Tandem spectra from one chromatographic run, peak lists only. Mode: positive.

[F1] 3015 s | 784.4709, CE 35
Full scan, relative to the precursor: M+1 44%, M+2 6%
MZ:234.987; y:18,
MZ:278.953; y:28,
MZ:321.096; y:3,
MZ:322.861; y:21,
MZ:367.033; y:23,
MZ:411.176; y:13,
MZ:455.004; y:13,
MZ:499.155; y:6,
MZ:543.111; y:4,
MZ:585.271; y:3,
MZ:587.068; y:8,
MZ:631.222; y:5,
MZ:748.362; y:14,
MZ:749.166; y:100

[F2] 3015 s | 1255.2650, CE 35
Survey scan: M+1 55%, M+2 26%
MZ:518.150; y:100,
MZ:1007.490; y:98,
MZ:1123.076; y:56,
MZ:1172.613; y:76,
MZ:1211.631; y:31

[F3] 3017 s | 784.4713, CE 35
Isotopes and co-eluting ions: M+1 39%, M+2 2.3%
MZ:234.991; y:18,
MZ:279.060; y:21,
MZ:321.076; y:3,
MZ:323.059; y:13,
MZ:367.002; y:23,
MZ:411.018; y:17,
MZ:454.911; y:8,
MZ:499.085; y:7,
MZ:542.978; y:7,
MZ:586.856; y:6,
MZ:631.137; y:10,
MZ:706.820; y:5,
MZ:748.501; y:32,
MZ:749.181; y:100

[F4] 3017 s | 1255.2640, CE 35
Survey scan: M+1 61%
MZ:783.380; y:51,
MZ:787.459; y:39,
MZ:874.912; y:33,
MZ:1078.698; y:27,
MZ:1131.197; y:27,
MZ:1210.933; y:100,
MZ:1236.428; y:33,
MZ:1237.485; y:25

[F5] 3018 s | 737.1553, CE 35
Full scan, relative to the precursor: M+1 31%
MZ:271.049; y:90,
MZ:403.235; y:2,
MZ:519.090; y:18,
MZ:561.186; y:4,
MZ:587.100; y:2,
MZ:605.120; y:100,
MZ:651.048; y:5

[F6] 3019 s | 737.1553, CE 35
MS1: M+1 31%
MZ:271.077; y:90,
MZ:272.069; y:27,
MZ:403.141; y:3,
MZ:519.062; y:15,
MZ:520.202; y:8,
MZ:561.164; y:4,
MZ:562.178; y:2,
MZ:605.105; y:100,
MZ:606.098; y:57,
MZ:651.082; y:6,
MZ:652.005; y:4

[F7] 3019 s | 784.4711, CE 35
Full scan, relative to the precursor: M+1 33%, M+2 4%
MZ:235.034; y:14,
MZ:278.959; y:22,
MZ:323.016; y:17,
MZ:366.931; y:18,
MZ:411.021; y:11,
MZ:455.086; y:7,
MZ:499.043; y:9,
MZ:543.152; y:8,
MZ:586.925; y:4,
MZ:630.934; y:9,
MZ:663.102; y:4,
MZ:706.932; y:4,
MZ:748.193; y:8,
MZ:749.105; y:100

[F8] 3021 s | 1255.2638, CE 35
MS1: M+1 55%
MZ:413.835; y:27,
MZ:574.982; y:50,
MZ:642.421; y:42,
MZ:836.286; y:31,
MZ:1035.139; y:100,
MZ:1093.321; y:54,
MZ:1169.407; y:38,
MZ:1236.271; y:19,
MZ:1237.701; y:44

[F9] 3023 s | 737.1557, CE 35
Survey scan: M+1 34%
MZ:271.105; y:69,
MZ:272.094; y:13,
MZ:403.139; y:3,
MZ:519.135; y:12,
MZ:520.200; y:5,
MZ:561.153; y:4,
MZ:605.088; y:100,
MZ:606.113; y:37,
MZ:651.051; y:5,
MZ:652.137; y:2

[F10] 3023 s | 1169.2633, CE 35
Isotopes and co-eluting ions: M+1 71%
MZ:780.301; y:100

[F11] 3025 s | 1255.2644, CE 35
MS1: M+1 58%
MZ:794.677; y:85,
MZ:895.226; y:100,
MZ:1019.268; y:40,
MZ:1079.570; y:43

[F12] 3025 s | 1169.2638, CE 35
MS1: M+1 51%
MZ:703.358; y:100,
MZ:850.323; y:57,
MZ:977.373; y:49,
MZ:993.269; y:67,
MZ:1006.269; y:36,
MZ:1036.579; y:39

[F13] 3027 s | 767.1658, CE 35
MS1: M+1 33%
MZ:258.079; y:8,
MZ:301.121; y:100,
MZ:302.108; y:73,
MZ:463.089; y:4,
MZ:464.156; y:7,
MZ:506.186; y:5,
MZ:519.070; y:4,
MZ:520.215; y:8,
MZ:549.279; y:43,
MZ:550.211; y:64,
MZ:681.268; y:10,
MZ:682.126; y:25,
MZ:724.169; y:5,
MZ:750.220; y:6

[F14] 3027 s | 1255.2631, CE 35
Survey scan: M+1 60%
MZ:781.331; y:57,
MZ:828.258; y:25,
MZ:901.343; y:66,
MZ:932.253; y:100,
MZ:1008.100; y:54,
MZ:1035.508; y:28,
MZ:1122.969; y:71,
MZ:1130.422; y:60

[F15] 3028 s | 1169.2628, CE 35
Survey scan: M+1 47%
MZ:349.362; y:69,
MZ:827.498; y:34,
MZ:970.192; y:100,
MZ:993.260; y:37

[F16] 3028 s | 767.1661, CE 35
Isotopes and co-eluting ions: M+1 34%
MZ:258.108; y:5,
MZ:286.080; y:3,
MZ:301.122; y:100,
MZ:463.091; y:6,
MZ:505.062; y:3,
MZ:519.137; y:5,
MZ:531.209; y:2,
MZ:549.080; y:58,
MZ:681.097; y:20,
MZ:723.118; y:3,
MZ:749.098; y:5

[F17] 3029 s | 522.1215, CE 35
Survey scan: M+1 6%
MZ:271.110; y:59,
MZ:272.155; y:100,
MZ:273.083; y:67,
MZ:274.048; y:56,
MZ:433.303; y:2,
MZ:434.177; y:11,
MZ:435.106; y:14,
MZ:436.192; y:40,
MZ:477.258; y:3,
MZ:478.239; y:6,
MZ:504.331; y:5

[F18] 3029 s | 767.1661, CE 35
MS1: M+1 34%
MZ:257.983; y:7,
MZ:259.071; y:3,
MZ:287.096; y:5,
MZ:301.170; y:100,
MZ:302.094; y:85,
MZ:464.107; y:6,
MZ:506.167; y:4,
MZ:520.247; y:9,
MZ:549.068; y:28,
MZ:550.094; y:78,
MZ:681.499; y:9,
MZ:682.179; y:26,
MZ:724.127; y:5,
MZ:749.980; y:11

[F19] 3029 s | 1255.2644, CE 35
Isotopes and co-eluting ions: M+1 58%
MZ:460.205; y:51,
MZ:1123.932; y:100

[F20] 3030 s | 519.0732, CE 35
MZ:271.006; y:100,
MZ:433.017; y:22,
MZ:475.178; y:4,
MZ:501.049; y:3

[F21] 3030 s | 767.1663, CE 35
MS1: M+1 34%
MZ:258.179; y:5,
MZ:286.140; y:3,
MZ:301.043; y:100,
MZ:463.116; y:6,
MZ:505.066; y:4,
MZ:519.209; y:4,
MZ:531.139; y:2,
MZ:549.143; y:57,
MZ:681.012; y:18,
MZ:723.036; y:4,
MZ:749.103; y:4

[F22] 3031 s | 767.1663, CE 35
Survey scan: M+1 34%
MZ:258.008; y:8,
MZ:259.109; y:4,
MZ:285.999; y:6,
MZ:301.131; y:100,
MZ:302.112; y:72,
MZ:464.131; y:7,
MZ:506.131; y:4,
MZ:520.194; y:5,
MZ:549.136; y:34,
MZ:550.126; y:68,
MZ:681.088; y:6,
MZ:682.170; y:27,
MZ:724.273; y:4,
MZ:750.100; y:7

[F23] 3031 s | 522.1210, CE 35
MZ:271.028; y:50,
MZ:272.128; y:100,
MZ:273.171; y:68,
MZ:274.097; y:59,
MZ:434.158; y:11,
MZ:435.224; y:10,
MZ:436.079; y:38,
MZ:478.240; y:9,
MZ:504.105; y:7

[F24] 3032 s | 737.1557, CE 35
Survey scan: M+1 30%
MZ:271.034; y:62,
MZ:272.106; y:41,
MZ:273.143; y:19,
MZ:519.078; y:4,
MZ:520.104; y:9,
MZ:521.156; y:10,
MZ:562.061; y:4,
MZ:563.107; y:5,
MZ:605.076; y:23,
MZ:606.138; y:70,
MZ:607.049; y:100,
MZ:652.051; y:3,
MZ:653.131; y:7,
MZ:721.281; y:4

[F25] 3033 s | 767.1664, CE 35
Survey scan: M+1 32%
MZ:258.087; y:4,
MZ:286.149; y:3,
MZ:301.091; y:100,
MZ:343.120; y:2,
MZ:463.111; y:5,
MZ:505.181; y:4,
MZ:519.168; y:5,
MZ:531.215; y:3,
MZ:549.061; y:55,
MZ:635.184; y:3,
MZ:681.079; y:18,
MZ:723.123; y:3,
MZ:749.003; y:5

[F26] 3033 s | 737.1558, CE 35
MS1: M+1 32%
MZ:271.098; y:46,
MZ:272.079; y:32,
MZ:273.103; y:16,
MZ:519.090; y:5,
MZ:520.181; y:9,
MZ:521.125; y:11,
MZ:562.092; y:2,
MZ:563.213; y:5,
MZ:605.086; y:15,
MZ:606.042; y:43,
MZ:607.107; y:100,
MZ:652.303; y:3,
MZ:653.163; y:6,
MZ:720.643; y:2

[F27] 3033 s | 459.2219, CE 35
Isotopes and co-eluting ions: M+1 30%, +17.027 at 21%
MZ:135.006; y:18,
MZ:175.054; y:57,
MZ:211.099; y:100,
MZ:297.142; y:38,
MZ:352.905; y:13,
MZ:364.322; y:18,
MZ:373.117; y:13,
MZ:397.236; y:20,
MZ:405.377; y:18,
MZ:415.200; y:31,
MZ:423.168; y:30,
MZ:441.089; y:47,
MZ:445.288; y:24,
MZ:450.709; y:29

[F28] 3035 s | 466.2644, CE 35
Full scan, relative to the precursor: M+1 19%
MZ:218.097; y:15,
MZ:258.831; y:27,
MZ:286.227; y:14,
MZ:290.097; y:14,
MZ:295.050; y:100,
MZ:316.944; y:32,
MZ:335.019; y:14,
MZ:380.303; y:16,
MZ:399.140; y:13,
MZ:407.081; y:18,
MZ:431.181; y:14,
MZ:448.211; y:54,
MZ:448.884; y:17,
MZ:452.487; y:13

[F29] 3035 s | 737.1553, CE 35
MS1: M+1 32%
MZ:271.032; y:57,
MZ:272.099; y:41,
MZ:273.055; y:22,
MZ:404.233; y:2,
MZ:519.080; y:6,
MZ:520.203; y:15,
MZ:521.147; y:10,
MZ:563.262; y:4,
MZ:605.131; y:20,
MZ:606.148; y:54,
MZ:607.128; y:100,
MZ:651.852; y:3,
MZ:653.028; y:7,
MZ:720.652; y:4

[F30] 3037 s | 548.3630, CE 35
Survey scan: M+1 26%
MZ:190.864; y:15,
MZ:235.215; y:7,
MZ:265.234; y:6,
MZ:279.108; y:16,
MZ:301.106; y:6,
MZ:309.098; y:7,
MZ:322.830; y:17,
MZ:366.956; y:7,
MZ:410.980; y:9,
MZ:429.257; y:13,
MZ:512.564; y:7,
MZ:530.414; y:100,
MZ:531.236; y:75,
MZ:539.569; y:4

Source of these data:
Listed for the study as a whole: Petroselinum crispum, blank sample
Acquired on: LTQ-FT (Thermo Fisher Scientific)
Run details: cultivar: Paramount; organism: Petroselinum crispum; treatment: greenhouse grown, 34S labeled
Study: LC-MS analysis of parsley
